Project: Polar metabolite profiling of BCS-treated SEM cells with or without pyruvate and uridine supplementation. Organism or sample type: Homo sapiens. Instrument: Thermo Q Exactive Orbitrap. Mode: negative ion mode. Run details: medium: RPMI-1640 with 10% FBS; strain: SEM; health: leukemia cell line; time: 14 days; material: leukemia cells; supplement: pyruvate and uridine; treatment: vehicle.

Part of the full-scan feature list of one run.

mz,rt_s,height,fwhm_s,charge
154.087,606,5.9e4,10,-
239.129,606,5.4e4,6,-
443.013,608,3.2e5,15,1
520.990,608,1.3e5,12,1
157.087,608,2.7e5,509,-
130.999,608,2.1e5,26,-
147.036,608,1.8e5,17,-
147.035,608,1.3e5,13,-
129.024,608,1.2e5,8,-
191.027,608,1.1e5,17,-
146.982,608,7.3e4,15,-
789.144,608,6.3e4,8,-
233.030,608,5.7e4,6,-
303.536,609,7.1e4,8,-
103.040,609,1.1e5,60,-
346.056,609,8.1e4,13,-
190.950,609,6.5e4,26,-
113.036,609,6.4e4,30,-
487.021,609,6.2e4,15,-
481.039,611,1.0e5,9,2
302.533,611,1.2e6,11,2
628.059,611,2.6e5,12,1
820.088,611,2.1e5,12,-
258.038,611,7.6e4,8,-
202.072,611,7.4e4,11,-
84.009,611,6.9e4,8,-
201.077,611,5.9e4,27,-
197.974,611,5.8e4,6,-
381.543,611,5.6e4,8,-
153.990,611,5.5e4,6,-
440.998,612,5.9e4,17,-
143.108,612,8.8e5,12,-
608.079,612,7.6e5,11,1
426.956,612,3.0e5,21,1
613.143,612,2.4e5,9,1
205.160,612,1.3e5,166,-
606.125,612,9.8e4,9,-
377.017,612,8.3e4,21,-
213.149,612,7.6e4,67,-
342.076,612,6.9e4,18,-
471.025,612,5.9e4,5,-
541.085,612,5.5e4,5,-
393.049,614,1.0e6,3,1
375.038,614,9.9e5,3,1
364.991,614,3.2e5,3,-
396.961,614,3.0e5,3,1
374.042,614,2.5e5,3,-
257.981,614,1.9e5,3,-
175.016,614,1.6e5,11,-
320.062,614,8.6e4,23,-
159.103,614,7.4e4,64,-
102.020,614,7.0e4,14,-
247.967,615,6.5e4,12,-
424.042,615,3.8e5,15,-
76.970,615,3.3e5,187,-
273.073,615,1.1e5,12,-
365.009,615,7.6e4,16,-
185.987,615,6.7e4,27,-
253.050,615,6.6e4,12,-
177.004,615,6.5e4,11,-
130.014,615,6.0e4,6,-
221.082,615,5.7e4,36,-
407.028,617,9.4e5,18,1
406.031,617,2.8e5,11,-
390.981,617,7.8e4,27,-
231.051,617,6.8e4,12,-
453.993,618,6.7e4,8,-
341.073,618,4.2e5,29,-
755.080,618,1.4e5,11,-
377.035,618,7.7e4,11,-
197.973,618,6.4e4,14,-
836.084,618,5.8e4,6,-
421.024,620,8.7e4,12,-
175.016,620,1.7e5,9,-
415.037,620,1.6e5,6,-
422.026,620,1.6e5,8,-
166.996,620,1.3e5,9,-
399.042,620,7.0e4,9,-
423.022,622,6.7e5,8,1
108.004,622,1.9e5,62,-
247.031,622,1.6e5,12,-
437.019,622,1.5e5,9,1
152.035,622,9.0e4,20,-
275.125,622,8.0e4,8,-
459.001,622,7.5e4,9,-
138.015,622,6.2e4,23,-
100.040,622,5.7e4,44,-
135.986,622,5.3e4,26,-
228.996,623,3.2e5,13,-
116.983,623,9.0e4,29,-
153.990,623,6.0e4,12,-
381.006,623,5.4e4,10,-
175.085,625,1.0e5,5,-
198.060,625,8.3e4,23,-
118.998,625,6.4e4,14,-
359.043,626,4.1e5,3,1
375.038,626,3.8e5,3,1
351.057,626,3.0e5,3,1
393.049,626,2.5e5,3,-
364.991,626,2.2e5,3,1
